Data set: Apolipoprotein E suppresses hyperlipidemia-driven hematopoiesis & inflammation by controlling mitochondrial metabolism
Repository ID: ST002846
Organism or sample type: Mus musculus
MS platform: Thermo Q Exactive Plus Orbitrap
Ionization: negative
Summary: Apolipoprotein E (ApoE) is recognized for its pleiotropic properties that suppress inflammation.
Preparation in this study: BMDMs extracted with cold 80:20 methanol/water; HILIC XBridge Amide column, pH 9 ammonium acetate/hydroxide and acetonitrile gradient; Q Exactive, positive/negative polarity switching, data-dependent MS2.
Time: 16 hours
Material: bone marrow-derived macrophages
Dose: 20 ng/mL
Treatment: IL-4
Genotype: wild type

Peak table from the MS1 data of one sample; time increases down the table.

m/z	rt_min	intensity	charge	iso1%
519.9339	15.96	5.7e4	-	-
334.9959	15.99	1.4e5	-	-
503.9598	15.99	7.6e4	-	-
60.0199	15.99	4.9e4	-	-
141.1915	16.02	1.4e5	-	-
305.0235	16.02	4.8e4	-	-
141.0116	16.05	1.3e5	-	-
140.8421	16.11	1.0e5	-	-
122.0249	16.11	8.0e4	-	-
598.1839	16.14	1.8e5	2	50
141.0116	16.14	1.5e5	-	-
140.9538	16.19	6.4e4	-	-
141.0812	16.19	6.1e4	-	-
76.9703	16.19	5.6e4	-	-
442.0180	16.22	1.6e5	-	-
336.8990	16.22	6.9e4	-	-
521.9838	16.25	3.8e5	1	12
301.4837	16.25	2.1e5	2	24
271.4730	16.25	1.1e5	2	32
543.9653	16.25	5.9e4	-	-
116.9287	16.28	7.6e5	-	-
60.0199	16.28	4.7e4	-	-
122.0248	16.43	6.6e4	-	-
61.0204	16.43	4.8e4	-	-
544.6805	16.49	1.9e5	2	41
141.0121	16.49	1.1e5	-	-
574.6932	16.49	1.1e5	2	47
154.9957	16.51	1.0e5	-	-
154.9967	16.51	9.3e4	-	-
155.0104	16.51	7.7e4	-	-
140.8442	16.54	7.1e4	-	-
76.9703	16.57	5.4e4	-	-
323.1465	16.60	1.9e5	1	13
60.0199	16.60	5.4e4	-	-
116.9287	16.66	7.6e5	-	-
141.0116	16.66	1.2e5	-	-
134.8949	16.72	6.1e5	-	-
125.9004	16.80	1.3e5	-	-
76.9703	16.86	6.0e4	-	-
116.9287	16.92	7.2e5	-	-
292.8917	16.92	7.6e4	-	-
370.8696	16.95	8.8e4	1	30
141.0247	17.00	5.7e4	-	-
125.9003	17.03	1.3e5	-	-
198.9089	17.03	6.4e4	-	-
311.9020	17.03	5.9e4	-	-
60.0199	17.06	5.2e4	-	-
76.9703	17.09	5.7e4	-	-
141.1917	17.15	1.3e5	-	-
133.0145	17.18	9.4e5	-	-
154.9955	17.18	1.1e5	-	-
134.8949	17.21	8.3e5	-	-
125.9003	17.26	1.4e5	-	-
76.9703	17.26	5.7e4	-	-
60.0198	17.26	5.1e4	-	-
625.7107	17.29	9.2e4	2	51
154.9967	17.32	9.6e4	-	-
116.9287	17.35	7.7e5	-	-
314.0836	17.35	5.5e4	-	-
309.1016	17.38	7.1e4	-	-
273.0383	17.38	5.5e4	-	-
357.0784	17.38	4.7e4	-	-
259.0412	17.41	9.5e4	-	-
300.0680	17.46	1.5e5	-	-
76.9703	17.46	7.5e4	-	-
267.0543	17.46	5.3e4	-	-
278.0107	17.49	5.3e4	-	-
134.8949	17.52	8.2e5	-	-
342.0787	17.64	1.3e5	-	-
398.1052	17.67	1.9e5	1	20
133.0144	17.76	9.3e5	-	-
141.0117	17.76	1.1e5	-	-
122.0249	17.76	9.2e4	-	-
141.0801	17.79	5.9e4	-	-
130.9574	17.82	9.4e5	-	-
76.9703	17.82	5.3e4	-	-
134.8949	17.90	7.7e5	-	-
154.9958	17.90	1.1e5	-	-
122.0248	17.90	7.4e4	-	-
140.9540	17.90	5.6e4	-	-
154.9291	17.90	5.3e4	-	-
155.0746	17.99	5.0e4	-	-
76.9703	18.02	6.4e4	-	-
125.9003	18.11	1.1e5	-	-
140.8439	18.11	6.9e4	-	-
133.0144	18.25	9.5e5	-	-
125.9002	18.25	1.2e5	-	-
76.9703	18.25	6.5e4	-	-
133.0144	18.34	8.3e5	-	-
122.0247	18.34	8.9e4	-	-
141.0114	18.37	1.1e5	-	-
130.9575	18.42	1.1e6	-	-
154.9955	18.42	1.3e5	-	-
119.0309	18.42	9.0e4	-	-
122.0249	18.57	9.1e4	-	-
140.8421	18.57	8.7e4	-	-
76.9702	18.57	7.7e4	-	-
76.9703	18.60	5.6e4	-	-
141.0127	18.65	9.6e4	-	-
94.9807	18.68	9.2e5	-	-
130.9574	18.88	1.0e6	-	-
